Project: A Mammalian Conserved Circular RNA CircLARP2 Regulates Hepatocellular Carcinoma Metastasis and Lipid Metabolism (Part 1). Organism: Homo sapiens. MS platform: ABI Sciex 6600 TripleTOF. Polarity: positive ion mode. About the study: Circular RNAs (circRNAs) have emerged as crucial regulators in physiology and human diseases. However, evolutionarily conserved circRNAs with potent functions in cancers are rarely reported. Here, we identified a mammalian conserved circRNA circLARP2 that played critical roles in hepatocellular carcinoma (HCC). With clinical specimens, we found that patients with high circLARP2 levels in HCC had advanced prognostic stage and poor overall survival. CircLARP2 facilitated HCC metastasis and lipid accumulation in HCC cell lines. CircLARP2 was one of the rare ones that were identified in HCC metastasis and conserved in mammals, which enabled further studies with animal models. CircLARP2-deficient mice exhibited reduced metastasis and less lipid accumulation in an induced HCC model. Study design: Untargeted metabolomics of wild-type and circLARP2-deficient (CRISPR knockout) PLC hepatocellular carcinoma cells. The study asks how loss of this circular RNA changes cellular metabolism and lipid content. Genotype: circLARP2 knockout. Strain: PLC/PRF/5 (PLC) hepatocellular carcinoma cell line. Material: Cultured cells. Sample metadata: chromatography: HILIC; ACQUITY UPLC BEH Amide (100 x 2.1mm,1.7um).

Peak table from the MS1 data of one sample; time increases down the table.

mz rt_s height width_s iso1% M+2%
258.107 513 4.9e3 2 - -
157.061 513 4.1e3 2 - -
171.146 513 2.5e3 3 - -
774.382 513 2.3e3 7 - -
232.169 514 6.9e3 13 - -
370.150 514 3.7e3 1 - -
110.072 514 7.2e3 2 - -
405.006 514 4.6e3 1 - -
83.912 514 3.6e3 5 - -
326.014 514 3.2e3 9 - -
205.155 514 1.1e4 5 - -
366.007 514 5.2e3 4 - -
353.120 514 4.7e3 10 - -
428.037 514 4.3e3 27 - -
372.194 515 2.5e3 4 - -
233.168 515 2.4e3 4 - -
222.026 515 6.5e3 6 - -
428.105 515 6.0e3 21 - -
818.947 515 6.0e3 2 - -
744.870 515 2.0e3 4 - -
819.041 516 1.6e4 2 - -
1023.552 516 1.1e4 3 - -
1169.629 516 7.1e3 4 - -
355.152 516 5.5e3 6 - -
909.948 516 4.9e3 3 - -
1023.816 516 4.7e3 3 - -
819.258 516 4.5e3 3 - -
768.276 516 4.3e3 3 61 -
124.086 516 4.2e3 10 - -
819.146 516 3.6e3 3 - -
175.146 516 3.1e3 10 - -
428.031 516 3.1e3 8 - -
366.140 516 2.1e3 6 - -
189.158 517 1.5e4 37 - -
910.159 517 9.5e3 3 - -
263.055 517 9.5e3 6 - -
146.982 517 7.2e3 7 - -
401.142 517 6.7e3 9 - -
744.682 517 6.5e3 3 - -
1169.495 517 4.7e3 3 - -
910.052 517 4.3e3 3 - -
264.051 517 4.1e3 4 - -
744.502 517 2.4e3 4 - -
171.149 517 2.2e3 4 - -
353.127 517 4.0e3 6 - -
744.766 517 3.5e3 4 - -
360.189 517 3.5e3 3 - -
157.060 517 3.3e3 8 - -
852.289 517 2.9e3 5 - -
744.582 518 7.3e3 3 - -
298.185 518 6.6e3 10 - -
241.029 518 4.2e3 14 - -
329.144 518 3.4e3 8 - -
147.114 519 7.0e3 9 - -
359.186 519 6.9e3 13 - -
296.117 519 4.6e3 3 - -
242.127 519 2.3e3 7 - -
737.375 519 2.0e3 6 - -
774.392 520 2.4e3 6 - -
659.747 521 1.4e4 3 - -
781.696 521 1.1e4 3 - -
1073.830 521 3.6e3 3 76 -
242.645 521 2.7e3 6 - -
716.230 521 2.5e3 4 - -
212.041 521 2.0e3 10 - -
779.888 521 1.7e4 6 - -
779.337 521 1.7e4 6 - -
716.555 521 1.7e4 5 - -
859.663 521 1.5e4 5 - -
1071.956 521 1.4e4 5 - -
779.967 521 1.4e4 3 - -
781.521 521 1.4e4 5 - -
659.594 521 1.1e4 3 - -
716.639 521 1.1e4 6 - -
952.183 521 9.5e3 5 - -
859.867 521 9.2e3 3 - -
857.068 521 8.2e3 5 84 -
954.740 521 6.4e3 5 240 -
661.363 521 6.2e3 3 - -
714.396 521 5.1e3 4 - -
861.868 521 4.8e3 3 - -
661.592 521 4.4e3 4 - -
503.315 521 4.3e3 9 28 -
957.415 521 3.8e3 5 - -
783.514 521 3.5e3 3 - -
1077.079 521 3.1e3 4 - -
780.147 521 2.4e3 5 - -
952.071 521 2.4e3 3 - -
861.562 521 2.3e3 3 53 -
952.294 522 1.7e4 6 25 -
954.857 522 1.3e4 5 92 -
1074.207 522 1.3e4 4 - -
659.906 522 1.1e4 5 - -
716.477 522 1.1e4 4 - -
955.295 522 9.8e3 5 - -
780.061 522 9.5e3 3 - -
857.876 522 9.2e3 5 - -
716.402 522 9.1e3 3 - -
660.054 522 8.9e3 3 - -
659.986 522 8.7e3 4 - -
659.676 522 8.6e3 5 - -
661.514 522 7.9e3 3 - -
781.791 522 7.7e3 5 - -
1074.597 522 7.5e3 6 - -
1071.090 522 7.2e3 4 104 -
715.147 522 6.5e3 4 - -
715.056 522 6.2e3 3 - -
781.887 522 6.0e3 6 - -
1074.716 522 5.0e3 5 - -
861.668 522 4.3e3 4 - -
612.770 522 4.2e3 4 - -
716.731 522 4.0e3 6 - -
957.194 522 3.7e3 3 - -
1076.959 522 3.2e3 4 - -
326.009 522 3.0e3 4 - -
661.750 522 3.0e3 2 - -
957.512 522 3.0e3 3 - -
861.756 522 2.8e3 5 - -
861.963 522 2.3e3 4 - -
954.967 522 1.4e4 6 - -
714.482 522 1.3e4 5 118 -
859.762 522 1.3e4 4 - -
859.564 522 1.2e4 5 - -
953.073 522 1.1e4 5 - -
859.467 522 1.1e4 6 66 -
1074.331 522 1.1e4 5 - -
1074.079 522 1.0e4 5 75 -
781.422 522 1.0e4 5 - -
1073.955 522 7.3e3 4 125 -
781.879 522 5.6e3 5 - -
857.975 522 4.9e3 6 - -
716.724 522 4.4e3 5 - -
714.310 522 4.2e3 4 19 53
954.637 522 4.2e3 4 - -
612.619 522 3.3e3 4 - -
149.021 522 2.6e3 5 - -
207.055 522 2.3e3 13 - -
781.432 523 1.3e4 5 - -
661.439 523 7.5e3 3 - -
781.333 523 7.3e3 6 - -
783.601 523 3.1e3 5 - -
612.843 523 2.8e3 5 - -
860.068 523 2.2e3 6 - -
509.082 524 3.5e3 6 - -
183.508 524 7.0e3 22 - -
369.251 525 2.4e3 11 - -
81.911 526 2.3e3 5 - -
359.188 526 7.3e3 8 - -
232.170 526 7.2e3 9 20 -
207.061 526 2.1e3 10 - -
166.061 527 4.9e3 16 - -
326.013 527 3.1e3 22 - -
206.152 527 2.1e3 4 - -
124.086 528 5.4e3 58 - -
296.115 528 4.0e3 28 - -
405.009 528 3.5e3 16 16 -
192.031 528 2.7e3 11 - -
157.076 528 2.2e3 11 - -
189.177 528 2.1e3 4 - -
183.505 529 8.7e3 5 9 -
232.166 529 6.2e3 7 - -
189.160 529 6.1e3 15 - -
355.151 529 5.0e3 11 - -
858.674 529 4.9e3 2 - -
355.155 530 5.8e3 7 - -
782.879 530 5.6e3 7 - -
782.965 530 2.9e3 2 - -
371.654 530 6.4e3 11 - -
1073.215 530 6.1e3 7 - -
176.121 530 4.7e3 18 - -
158.090 530 3.0e3 8 - -
428.253 530 2.6e3 6 - -
662.440 530 2.5e3 4 - -
123.053 530 2.2e3 17 - -
309.165 530 2.0e3 10 - -
298.189 530 5.2e3 3 - -
156.148 530 2.7e3 2 - -
484.270 530 2.1e3 14 - -
780.972 531 1.1e4 2 - -
781.071 531 7.2e3 5 - -
1073.088 531 5.7e3 6 - -
956.635 531 4.0e3 7 - -
661.056 531 3.9e3 5 - -
782.618 531 2.8e3 4 - -
717.979 531 2.7e3 3 - -
953.858 531 5.1e3 4 - -
953.748 531 4.4e3 3 - -
662.673 531 3.8e3 4 - -
1072.964 531 3.0e3 8 - -
781.253 531 2.4e3 4 - -
858.872 532 1.1e4 7 - -
780.704 532 9.0e3 5 - -
782.889 532 6.4e3 3 - -
660.910 532 6.2e3 5 - -
1073.713 532 5.7e3 3 - -
861.268 532 5.3e3 3 - -
662.523 532 2.9e3 2 - -
716.228 532 2.6e3 5 - -
70.064 532 2.1e3 4 - -
780.793 533 1.7e4 6 - -
